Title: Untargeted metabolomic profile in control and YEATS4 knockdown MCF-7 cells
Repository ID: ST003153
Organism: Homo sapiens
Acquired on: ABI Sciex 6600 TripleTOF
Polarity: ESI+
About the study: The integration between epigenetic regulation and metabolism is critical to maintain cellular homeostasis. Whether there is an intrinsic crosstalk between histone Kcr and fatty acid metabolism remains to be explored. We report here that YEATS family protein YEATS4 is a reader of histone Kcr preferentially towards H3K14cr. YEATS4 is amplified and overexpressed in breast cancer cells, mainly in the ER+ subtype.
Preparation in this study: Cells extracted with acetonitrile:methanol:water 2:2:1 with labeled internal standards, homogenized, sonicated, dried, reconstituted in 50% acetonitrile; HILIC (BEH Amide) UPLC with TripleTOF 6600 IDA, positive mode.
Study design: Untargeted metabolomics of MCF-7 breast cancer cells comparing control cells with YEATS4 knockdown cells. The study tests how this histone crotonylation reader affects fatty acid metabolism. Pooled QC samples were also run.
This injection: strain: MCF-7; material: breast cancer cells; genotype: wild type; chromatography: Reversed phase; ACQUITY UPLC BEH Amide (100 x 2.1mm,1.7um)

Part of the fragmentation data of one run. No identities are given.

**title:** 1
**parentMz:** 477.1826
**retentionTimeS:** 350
#Ion m/z	Height
185.030	12.4
313.089	17.3
314.077	23.7
331.106	100.0

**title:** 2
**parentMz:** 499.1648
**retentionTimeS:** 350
#Ion m/z	Height
169.062	2.6
331.103	4.1
335.074	2.3
353.088	100.0

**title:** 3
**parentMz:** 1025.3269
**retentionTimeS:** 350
#Ion m/z	Height
325.212	2.3
353.091	14.3
521.162	2.3
689.207	28.8
711.218	2.3
733.175	4.6
841.275	2.3
857.268	9.1
879.257	41.8
1025.337	100.0

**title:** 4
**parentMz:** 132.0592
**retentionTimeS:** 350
#Ion m/z	Height
41.040	57.5
43.029	17.6
44.051	80.9
56.050	17.6
57.053	13.2
58.066	17.6
62.928	8.8
68.051	100.0
84.047	26.9
86.062	79.6

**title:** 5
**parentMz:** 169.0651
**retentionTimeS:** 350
#Ion m/z	Height
56.082	14.7
57.074	14.7
58.998	14.7
68.054	14.7
86.063	29.5
96.042	58.9
124.040	85.3
134.066	100.0
151.058	58.9
152.038	29.5

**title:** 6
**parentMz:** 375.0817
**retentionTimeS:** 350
#Ion m/z	Height
41.037	4.9
82.012	4.9
83.868	4.9
130.093	4.9
134.061	4.9
152.079	4.9
182.069	4.9
191.044	24.4
207.017	100.0
262.157	9.8

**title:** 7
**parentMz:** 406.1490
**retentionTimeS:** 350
#Ion m/z	Height
95.991	1.9
110.145	1.9
112.053	1.9
126.060	1.9
148.006	1.9
226.078	3.8
244.094	5.7
305.098	3.8
388.139	7.6
406.152	100.0

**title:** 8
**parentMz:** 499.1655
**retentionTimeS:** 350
#Ion m/z	Height
335.079	2.0
353.088	100.0

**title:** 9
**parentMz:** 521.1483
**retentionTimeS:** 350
#Ion m/z	Height
191.048	13.0
207.023	4.2
335.079	4.2
337.106	2.8
352.019	2.8
353.083	100.0
357.068	5.6
359.108	4.2
375.075	53.8
521.149	93.2

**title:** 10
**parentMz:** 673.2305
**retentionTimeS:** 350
#Ion m/z	Height
191.042	8.3
207.023	5.5
353.083	13.8
359.106	8.3
375.075	8.3
505.175	53.1
509.137	42.9
521.159	13.8
527.153	100.0
673.236	95.2

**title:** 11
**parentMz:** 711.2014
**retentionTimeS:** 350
#Ion m/z	Height
191.058	6.4
207.021	6.4
359.108	15.0
375.080	27.9
505.187	8.6
527.163	95.8
543.142	100.0
565.121	16.0
673.222	10.7
711.199	41.2

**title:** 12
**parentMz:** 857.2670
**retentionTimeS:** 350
#Ion m/z	Height
375.083	4.5
521.143	15.1
527.160	9.4
543.132	11.3
565.124	3.0
673.233	7.5
689.203	60.2
695.219	6.0
711.180	75.0
857.264	100.0

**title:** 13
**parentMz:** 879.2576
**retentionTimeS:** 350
#Ion m/z	Height
521.159	7.4
527.153	22.5
543.142	83.0
565.121	9.9
689.196	12.3
695.230	32.4
711.195	58.5
733.171	45.8
857.248	28.5
879.253	100.0

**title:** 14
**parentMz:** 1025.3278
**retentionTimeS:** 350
#Ion m/z	Height
146.909	1.5
213.762	1.5
543.129	2.9
689.210	15.7
711.177	3.7
733.175	2.2
857.264	7.3
863.299	2.2
879.253	37.1
1025.319	100.0

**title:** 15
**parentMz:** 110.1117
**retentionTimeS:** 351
#Ion m/z	Height
41.036	5.3
42.042	7.6
44.059	5.9
45.065	17.5
46.039	21.7
49.061	100.0
72.054	5.6
73.061	28.2
74.066	14.5
93.085	14.4

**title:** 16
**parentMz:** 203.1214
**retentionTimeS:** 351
#Ion m/z	Height
46.039	7.2
49.060	13.2
60.059	14.7
70.068	100.0
71.053	12.0
72.082	12.0
93.081	9.6
98.064	32.3
116.069	16.8
144.071	13.5

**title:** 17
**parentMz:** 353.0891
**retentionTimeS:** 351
#Ion m/z	Height
70.068	8.7
163.004	8.7
189.983	8.7
207.015	82.5
225.025	13.0
282.061	13.0
317.065	13.0
335.074	75.7
336.060	17.4
353.091	100.0

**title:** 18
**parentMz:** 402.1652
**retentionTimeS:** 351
#Ion m/z	Height
191.046	19.8
199.076	29.7
207.011	19.8
226.085	29.7
244.087	19.8
282.063	19.8
331.124	39.6
353.091	89.4
353.817	19.8
402.163	100.0

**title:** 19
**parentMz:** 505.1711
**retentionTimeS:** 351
#Ion m/z	Height
73.952	2.5
191.048	94.1
261.118	5.1
323.066	5.1
325.035	5.1
337.111	47.1
341.094	5.1
342.068	7.6
359.100	100.0
505.171	29.3

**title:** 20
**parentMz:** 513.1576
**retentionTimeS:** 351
#Ion m/z	Height
177.030	6.7
191.046	100.0
337.111	10.1
342.081	6.7
345.093	22.6
353.093	16.8
359.111	29.2
367.067	16.8
375.072	16.8
505.175	10.1

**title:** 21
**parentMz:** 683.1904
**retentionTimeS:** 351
#Ion m/z	Height
80.069	7.5
177.899	14.9
191.042	14.9
345.088	22.4
515.151	14.9
519.098	14.9
521.149	14.9
537.109	66.9
543.115	14.9
683.199	100.0

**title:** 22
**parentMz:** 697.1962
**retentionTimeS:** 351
#Ion m/z	Height
359.113	28.0
361.114	28.0
513.150	28.0
521.143	46.7
527.173	46.7
528.177	28.0
529.169	100.0
537.122	28.0
683.191	37.3
689.203	37.3

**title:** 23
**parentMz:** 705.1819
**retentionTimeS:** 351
#Ion m/z	Height
72.004	3.7
191.044	7.4
369.057	11.0
521.153	67.9
527.169	11.0
537.112	100.0
541.093	11.0
551.156	7.4
559.106	92.6
705.182	85.0

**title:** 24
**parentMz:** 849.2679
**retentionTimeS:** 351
#Ion m/z	Height
513.150	100.0
521.156	40.0
527.156	60.0
537.135	40.0
559.100	60.0
673.225	40.0
681.202	80.0
689.210	40.0
695.219	40.0
703.179	60.0

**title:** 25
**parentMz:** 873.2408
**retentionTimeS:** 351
#Ion m/z	Height
513.140	12.2
527.160	12.2
537.112	8.1
543.132	8.1
559.126	8.1
689.214	39.3
705.174	37.6
727.152	68.8
849.288	8.1
873.238	100.0

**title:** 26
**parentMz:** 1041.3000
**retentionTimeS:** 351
#Ion m/z	Height
218.128	7.7
543.142	15.4
689.218	15.4
705.193	38.2
717.272	15.4
727.175	15.4
857.273	23.0
873.233	38.4
895.206	100.0
968.680	15.4

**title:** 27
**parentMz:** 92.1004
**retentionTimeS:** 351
#Ion m/z	Height
40.031	13.1
41.037	50.0
42.042	100.0
44.058	28.9
45.066	81.0
46.074	58.2
72.052	17.5
73.060	42.6
74.068	43.2
92.102	13.1

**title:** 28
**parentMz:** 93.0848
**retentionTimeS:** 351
#Ion m/z	Height
42.042	4.8
43.046	2.4
44.998	5.9
46.038	10.8
49.059	100.0
74.065	3.6
93.085	2.4

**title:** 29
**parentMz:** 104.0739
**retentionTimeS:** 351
#Ion m/z	Height
41.039	30.2
43.019	48.6
44.049	2.9
45.035	100.0
58.066	5.8
60.080	7.2
69.035	29.3
87.044	9.7

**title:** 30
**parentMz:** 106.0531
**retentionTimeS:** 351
#Ion m/z	Height
42.035	98.9
43.019	10.7
60.046	100.0

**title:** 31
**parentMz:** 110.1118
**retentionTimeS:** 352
#Ion m/z	Height
41.037	3.0
42.042	7.4
44.058	2.9
45.064	12.5
46.039	15.2
49.060	100.0
72.053	4.0
73.059	16.8
74.066	8.8
93.084	11.1

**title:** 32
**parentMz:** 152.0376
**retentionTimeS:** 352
#Ion m/z	Height
49.061	2.8
55.021	5.7
56.051	21.6
69.034	2.8
77.036	5.7
79.056	2.8
84.047	100.0
85.035	2.8
106.067	2.8
107.072	11.4

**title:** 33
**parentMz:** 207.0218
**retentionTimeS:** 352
#Ion m/z	Height
57.061	100.0
69.935	100.0
80.919	100.0
83.000	100.0
92.039	100.0
105.912	100.0
106.058	100.0
107.061	100.0
108.869	100.0
116.021	100.0

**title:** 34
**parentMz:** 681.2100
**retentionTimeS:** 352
#Ion m/z	Height
191.050	7.6
345.088	22.9
349.816	7.6
359.105	19.0
367.080	7.6
513.147	100.0
527.153	30.3
535.121	19.0
673.236	11.4
681.213	27.0

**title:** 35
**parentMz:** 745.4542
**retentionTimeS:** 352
#Ion m/z	Height
745.453	100.0

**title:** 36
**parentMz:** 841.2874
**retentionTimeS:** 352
#Ion m/z	Height
673.233	3.2
695.197	3.9
745.457	100.0
841.279	6.3

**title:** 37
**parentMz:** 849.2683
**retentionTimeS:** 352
#Ion m/z	Height
207.025	6.8
513.150	37.9
527.166	73.7
673.244	13.7
681.205	26.7
695.219	10.3
703.186	19.6
789.427	10.3
841.271	10.3
849.259	100.0

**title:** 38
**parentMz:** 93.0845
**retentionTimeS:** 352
#Ion m/z	Height
40.029	2.4
41.038	2.4
41.934	2.1
42.041	4.8
43.048	2.4
44.999	7.3
46.040	7.3
48.052	4.8
49.060	100.0
61.087	2.4

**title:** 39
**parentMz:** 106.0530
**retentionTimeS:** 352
#Ion m/z	Height
42.035	100.0
43.018	8.9
60.047	94.0

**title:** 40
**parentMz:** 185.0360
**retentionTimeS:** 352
#Ion m/z	Height
56.966	41.3
58.979	20.6
60.045	100.0
67.982	31.0
87.105	31.0
96.015	41.3
98.987	31.0
102.971	51.6
124.011	51.6
126.012	31.0

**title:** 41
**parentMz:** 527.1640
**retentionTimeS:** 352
#Ion m/z	Height
191.046	78.8
359.106	100.0
379.922	2.4
381.087	21.9
527.157	25.9

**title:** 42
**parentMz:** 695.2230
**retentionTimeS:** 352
#Ion m/z	Height
191.046	8.5
359.111	19.6
381.092	5.0
527.157	100.0
549.146	11.2
695.227	23.3

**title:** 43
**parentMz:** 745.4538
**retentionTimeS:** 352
#Ion m/z	Height
745.458	100.0

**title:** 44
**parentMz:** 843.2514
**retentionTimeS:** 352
#Ion m/z	Height
745.450	100.0
843.242	2.8

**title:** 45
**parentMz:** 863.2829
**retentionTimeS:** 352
#Ion m/z	Height
82.086	2.1
191.048	2.1
359.101	6.0
527.167	73.3
549.139	4.3
695.223	37.7
697.170	3.2
717.217	28.6
746.436	3.2
863.292	100.0

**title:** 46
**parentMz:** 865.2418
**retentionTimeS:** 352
#Ion m/z	Height
513.147	23.2
527.164	100.0
529.118	33.1
543.136	42.6
681.221	29.0
695.216	36.4
697.174	28.8
717.221	28.8
719.179	28.8
863.300	64.8

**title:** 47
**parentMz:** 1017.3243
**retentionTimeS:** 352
#Ion m/z	Height
513.151	6.3
527.167	12.5
681.214	15.6
695.227	9.4
697.193	6.3
719.160	6.3
849.273	12.5
865.283	15.6
871.246	18.9
1017.326	100.0

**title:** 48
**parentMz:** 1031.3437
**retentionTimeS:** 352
#Ion m/z	Height
204.920	1.8
219.234	1.8
222.134	1.8
527.160	7.1
695.220	26.3
696.224	3.5
863.284	13.7
885.257	15.5
1017.322	8.8
1031.346	100.0

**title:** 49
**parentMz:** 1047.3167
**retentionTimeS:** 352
#Ion m/z	Height
527.180	10.2
543.146	10.2
695.227	28.0
711.200	50.7
863.275	25.4
879.258	20.3
901.239	27.0
1031.341	48.1
1031.608	15.3
1047.321	100.0

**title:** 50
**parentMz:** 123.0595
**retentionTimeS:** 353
#Ion m/z	Height
41.029	14.4
42.036	100.0
43.029	2.9
53.044	2.9
69.893	2.9
78.037	26.9
80.051	33.1
94.068	5.7
106.030	5.7
123.058	5.7

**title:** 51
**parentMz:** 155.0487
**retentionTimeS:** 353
#Ion m/z	Height
41.025	100.0
58.067	50.0
61.891	50.0
70.068	50.0
80.054	50.0
81.048	50.0
83.994	50.0
109.040	50.0
112.096	50.0
140.148	50.0

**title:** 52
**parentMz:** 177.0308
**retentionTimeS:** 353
#Ion m/z	Height
41.042	28.6
57.912	33.3
58.973	28.6
61.030	33.3
62.982	66.7
84.049	33.3
86.006	33.3
114.842	33.3
134.102	100.0
159.022	66.7

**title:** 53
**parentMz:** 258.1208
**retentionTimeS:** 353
#Ion m/z	Height
60.083	7.2
71.078	2.4
86.097	28.7
98.976	6.0
104.109	100.0
125.005	45.8
155.033	2.4
166.070	6.0
184.077	21.6

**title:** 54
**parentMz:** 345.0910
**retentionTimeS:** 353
#Ion m/z	Height
86.101	19.9
98.983	13.3
104.108	33.2
125.003	19.9
158.034	13.3
160.005	13.3
166.068	13.3
175.126	13.3
177.036	100.0
191.048	92.9

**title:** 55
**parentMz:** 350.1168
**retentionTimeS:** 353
#Ion m/z	Height
76.029	12.6
84.051	12.6
98.984	12.6
110.110	12.6
116.023	12.6
130.055	100.0
142.038	25.1
172.069	25.1
185.030	18.9
191.044	18.9

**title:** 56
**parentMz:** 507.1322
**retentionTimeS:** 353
#Ion m/z	Height
101.131	40.0
142.036	40.0
177.036	40.0
191.044	60.0
192.048	40.0
337.120	40.0
339.076	99.5
353.086	100.0
357.066	40.0
361.050	80.0

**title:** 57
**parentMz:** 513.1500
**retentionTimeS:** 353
#Ion m/z	Height
160.000	4.3
177.023	18.3
191.046	100.0
345.093	91.8
353.086	4.3
359.111	53.0
367.070	15.5
381.098	6.4
507.142	6.4
513.144	16.5

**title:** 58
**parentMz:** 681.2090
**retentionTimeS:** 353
#Ion m/z	Height
177.032	4.8
191.044	11.9
345.088	22.9
352.054	7.1
359.106	15.4
513.141	100.0
521.137	7.1
527.170	26.7
535.125	20.7
681.206	37.6

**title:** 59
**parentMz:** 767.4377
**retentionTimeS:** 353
#Ion m/z	Height
191.044	0.7
345.093	0.7
513.157	1.1
527.164	1.1
535.138	0.7
723.403	1.1
749.407	1.4
767.435	100.0

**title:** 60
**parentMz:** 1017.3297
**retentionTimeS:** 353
#Ion m/z	Height
527.186	6.2
529.127	6.2
681.206	22.5
695.216	9.4
705.395	6.2
749.434	6.2
767.427	94.9
849.309	6.2
871.255	15.6
1017.344	100.0

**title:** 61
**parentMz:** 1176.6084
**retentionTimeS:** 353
#Ion m/z	Height
89.911	25.0
169.174	25.0
176.993	25.0
222.836	25.0
238.017	25.0
681.217	50.0
871.251	50.0
927.120	50.0
1017.339	100.0
1017.622	50.0

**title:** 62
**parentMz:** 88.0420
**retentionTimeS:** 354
#Ion m/z	Height
41.028	20.0
42.035	100.0
43.034	20.0
44.043	17.1
44.998	40.0
46.038	17.1
47.026	17.1
60.043	20.0
68.896	20.0
70.037	20.0

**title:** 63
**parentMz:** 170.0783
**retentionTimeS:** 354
#Ion m/z	Height
56.051	18.4
68.051	10.7
81.048	7.6
83.063	50.3
84.048	74.2
95.063	6.3
96.070	39.2
97.078	11.9
109.078	15.1
124.092	100.0

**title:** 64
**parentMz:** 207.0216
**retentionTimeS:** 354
#Ion m/z	Height
68.047	8.8
81.049	8.8
83.060	43.8
84.002	8.8
95.062	13.2
96.070	23.8
97.078	22.0
109.080	17.6
124.089	100.0
125.075	13.2

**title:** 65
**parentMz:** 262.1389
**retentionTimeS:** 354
#Ion m/z	Height
58.066	12.5
59.074	8.3
60.084	8.3
70.067	12.5
85.030	100.0
86.099	12.5
120.009	8.3
144.110	12.5
184.976	8.3
218.151	8.3

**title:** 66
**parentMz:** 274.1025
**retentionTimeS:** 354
#Ion m/z	Height
54.065	33.3
61.007	33.3
66.988	33.3
70.067	100.0
85.033	66.7
96.045	66.7
103.042	66.7
121.029	100.0
125.005	66.7
199.060	66.7

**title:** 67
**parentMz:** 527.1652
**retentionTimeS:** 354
#Ion m/z	Height
191.048	85.1
359.103	100.0
360.103	2.6
381.087	22.0
527.167	21.0

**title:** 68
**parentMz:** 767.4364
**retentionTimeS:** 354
#Ion m/z	Height
61.942	0.8
85.029	0.8
107.102	0.8
162.968	0.8
375.078	1.5
490.992	1.5
675.204	1.5
723.398	1.5
749.434	1.5
767.431	100.0

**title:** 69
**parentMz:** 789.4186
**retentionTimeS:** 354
#Ion m/z	Height
190.833	2.8
191.040	2.8
527.160	8.4
643.179	5.6
696.383	5.6
745.365	8.4
749.442	5.6
767.438	46.5
771.407	11.1
789.419	100.0

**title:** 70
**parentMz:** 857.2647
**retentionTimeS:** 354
#Ion m/z	Height
191.050	2.8
209.004	2.8
521.143	8.3
673.229	8.3
689.196	39.4
711.177	65.9
745.373	5.5
789.415	22.7
849.280	5.5
857.265	100.0

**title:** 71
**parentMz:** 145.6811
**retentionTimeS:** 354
#Ion m/z	Height
41.041	2.9
43.019	65.1
44.051	6.0
45.035	67.9
58.067	9.0
60.083	46.0
69.035	2.2
87.047	100.0

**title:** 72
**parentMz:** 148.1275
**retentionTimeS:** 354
#Ion m/z	Height
41.040	6.0
42.041	4.3
56.050	9.6
57.053	14.2
60.082	3.8
74.007	7.9
84.048	30.6
85.050	100.0
87.047	6.2
89.051	3.7

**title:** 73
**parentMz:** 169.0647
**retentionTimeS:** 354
#Ion m/z	Height
44.051	7.9
57.054	19.6
74.010	7.9
84.044	19.6
85.051	100.0
96.051	19.6
106.066	11.8
134.065	63.0
151.052	11.8
152.076	19.6

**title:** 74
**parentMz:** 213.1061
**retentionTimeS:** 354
#Ion m/z	Height
61.080	3.1
70.065	82.9
83.065	12.4
93.046	12.4
95.064	23.6
110.072	100.0
116.076	6.2
122.076	18.1
134.073	6.2
156.083	25.1

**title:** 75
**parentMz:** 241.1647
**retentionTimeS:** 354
#Ion m/z	Height
58.067	16.6
70.065	1.8
84.084	10.4
98.100	1.3
98.976	2.5
128.110	5.8
144.105	1.6
168.105	1.4
196.105	9.0
241.165	100.0

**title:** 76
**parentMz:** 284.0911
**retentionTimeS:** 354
#Ion m/z	Height
58.067	10.1
70.067	6.7
84.080	4.7
98.979	2.8
100.026	6.4
110.073	8.7
128.110	2.8
187.118	2.8
196.105	7.9
241.163	100.0

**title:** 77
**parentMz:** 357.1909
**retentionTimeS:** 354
#Ion m/z	Height
70.067	87.7
116.074	89.5
127.097	13.4
155.082	100.0
185.097	33.5
203.115	20.1
211.002	13.4
214.126	20.1
242.126	36.8
244.175	13.4

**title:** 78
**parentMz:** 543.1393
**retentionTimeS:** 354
#Ion m/z	Height
147.078	5.7
191.044	25.4
203.107	3.8
207.020	100.0
222.094	3.8
356.103	3.8
359.100	32.3
375.078	64.9
397.059	12.0
543.132	11.8

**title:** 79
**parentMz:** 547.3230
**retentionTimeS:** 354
#Ion m/z	Height
191.044	4.6
207.022	4.6
277.138	3.0
311.192	3.0
365.212	3.0
375.078	4.6
379.087	3.0
400.257	3.0
529.318	3.0
547.323	100.0

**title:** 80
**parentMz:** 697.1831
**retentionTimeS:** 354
#Ion m/z	Height
76.069	23.5
207.018	23.5
359.106	35.2
361.069	23.5
513.144	100.0
521.140	23.5
527.170	35.2
528.161	23.5
529.114	95.3
547.319	91.1

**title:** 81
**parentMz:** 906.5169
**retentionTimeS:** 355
#Ion m/z	Height
103.089	4.1
153.154	8.1
429.112	8.1
513.157	8.1
527.160	8.1
528.161	8.1
529.114	8.1
667.582	8.1
697.192	8.1
906.524	100.0

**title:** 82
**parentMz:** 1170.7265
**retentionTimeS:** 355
#Ion m/z	Height
61.056	2.2
78.915	2.2
80.893	2.2
116.989	2.2
128.937	2.2
162.935	2.2
207.020	2.2
906.520	10.8
1025.311	4.4
1170.731	100.0

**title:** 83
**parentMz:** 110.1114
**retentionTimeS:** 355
#Ion m/z	Height
40.032	3.8
41.035	3.8
42.042	15.8
45.065	18.2
46.038	28.0
49.061	100.0
72.053	5.7
73.064	26.4
74.067	9.4
93.088	11.7

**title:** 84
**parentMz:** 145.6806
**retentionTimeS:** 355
#Ion m/z	Height
41.040	3.3
43.019	84.2
44.051	5.7
45.035	68.7
58.066	7.9
60.083	45.0
87.047	100.0

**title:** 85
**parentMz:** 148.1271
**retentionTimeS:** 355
#Ion m/z	Height
41.040	7.2
42.043	8.0
45.034	3.7
56.051	9.9
57.055	12.4
60.082	5.0
74.010	7.1
84.046	32.2
85.050	100.0
87.047	10.9

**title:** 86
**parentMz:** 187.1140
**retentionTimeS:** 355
#Ion m/z	Height
40.962	100.0
43.014	4.0
44.043	4.0
57.054	15.8
70.066	11.9
82.069	7.9
84.047	15.8
85.050	59.8
89.053	7.9
116.073	7.9

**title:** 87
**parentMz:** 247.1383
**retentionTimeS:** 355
#Ion m/z	Height
70.068	6.3
71.074	6.3
72.082	100.0
84.047	22.8
86.100	15.8
102.062	6.3
116.074	6.3
130.052	9.5
136.064	6.3
140.038	6.3

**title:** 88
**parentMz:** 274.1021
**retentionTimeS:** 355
#Ion m/z	Height
55.055	25.0
55.913	25.0
67.986	25.0
70.068	100.0
71.089	25.0
72.081	100.0
79.057	25.0
121.032	75.0
143.075	50.0
151.041	50.0

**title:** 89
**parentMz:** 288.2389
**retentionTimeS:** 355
#Ion m/z	Height
60.081	20.6
70.068	20.6
72.082	90.2
84.084	51.6
86.095	20.6
130.095	41.3
169.067	20.6
189.175	41.3
229.162	20.6
288.241	100.0

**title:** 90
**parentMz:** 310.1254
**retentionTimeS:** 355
#Ion m/z	Height
57.034	16.4
70.066	21.8
84.046	16.4
98.068	16.4
121.032	100.0
126.058	21.8
151.045	27.3
167.039	27.3
172.067	21.8
197.053	21.8

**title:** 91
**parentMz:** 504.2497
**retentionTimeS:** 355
#Ion m/z	Height
72.083	100.0
115.154	26.4
171.083	39.6
191.047	26.4
235.097	26.4
242.164	26.4
270.161	39.6
281.052	26.4
310.192	26.4
371.215	39.6

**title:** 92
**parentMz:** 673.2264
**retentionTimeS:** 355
#Ion m/z	Height
359.106	8.2
375.084	8.2
453.311	8.2
504.301	8.2
505.173	44.3
509.154	20.4
510.824	8.2
527.145	67.3
602.863	8.2
673.220	100.0

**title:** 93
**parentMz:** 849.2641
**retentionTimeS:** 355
#Ion m/z	Height
345.101	11.9
359.101	11.9
477.863	11.9
513.148	73.2
527.171	77.6
673.249	17.9
673.355	11.9
681.218	31.6
703.192	29.6
849.274	100.0

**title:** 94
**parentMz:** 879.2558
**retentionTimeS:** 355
#Ion m/z	Height
191.049	9.3
375.073	18.7
513.138	14.0
527.155	51.7
543.133	69.7
695.232	34.7
711.212	26.4
733.181	23.4
849.245	14.0
879.259	100.0

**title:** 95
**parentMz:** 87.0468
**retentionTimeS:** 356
#Ion m/z	Height
40.934	42.8
41.054	42.8
43.022	42.8
44.015	42.8
45.034	100.0
47.069	42.8
51.077	42.8
63.932	50.0
67.971	42.8
70.038	50.0

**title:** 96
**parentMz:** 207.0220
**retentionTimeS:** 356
#Ion m/z	Height
41.041	7.4
56.051	40.7
69.032	7.4
84.048	100.0
85.032	7.4
98.070	7.4
120.091	7.4
122.958	7.4
125.032	7.4
134.105	7.4

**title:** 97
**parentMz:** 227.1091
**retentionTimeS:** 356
#Ion m/z	Height
70.075	50.0
82.067	50.0
83.068	50.0
84.038	50.0
84.997	100.0
110.076	100.0
121.077	100.0
124.087	100.0
125.014	100.0
209.100	100.0

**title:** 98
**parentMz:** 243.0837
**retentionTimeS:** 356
#Ion m/z	Height
55.049	50.0
58.068	100.0
60.034	50.0
68.052	50.0
70.063	50.0
80.030	50.0
110.078	100.0
124.012	100.0
197.100	100.0
198.108	100.0

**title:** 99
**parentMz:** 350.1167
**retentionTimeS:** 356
#Ion m/z	Height
76.025	100.0
84.047	25.1
100.022	16.7
116.017	16.7
118.034	60.2
130.055	49.4
142.036	16.7
146.035	16.7
162.027	25.1
203.058	91.0

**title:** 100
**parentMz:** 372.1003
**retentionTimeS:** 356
#Ion m/z	Height
111.020	50.0
118.036	50.0
129.053	50.0
130.058	100.0
136.070	100.0
143.161	50.0
178.043	100.0
221.057	100.0
278.082	100.0
327.088	100.0
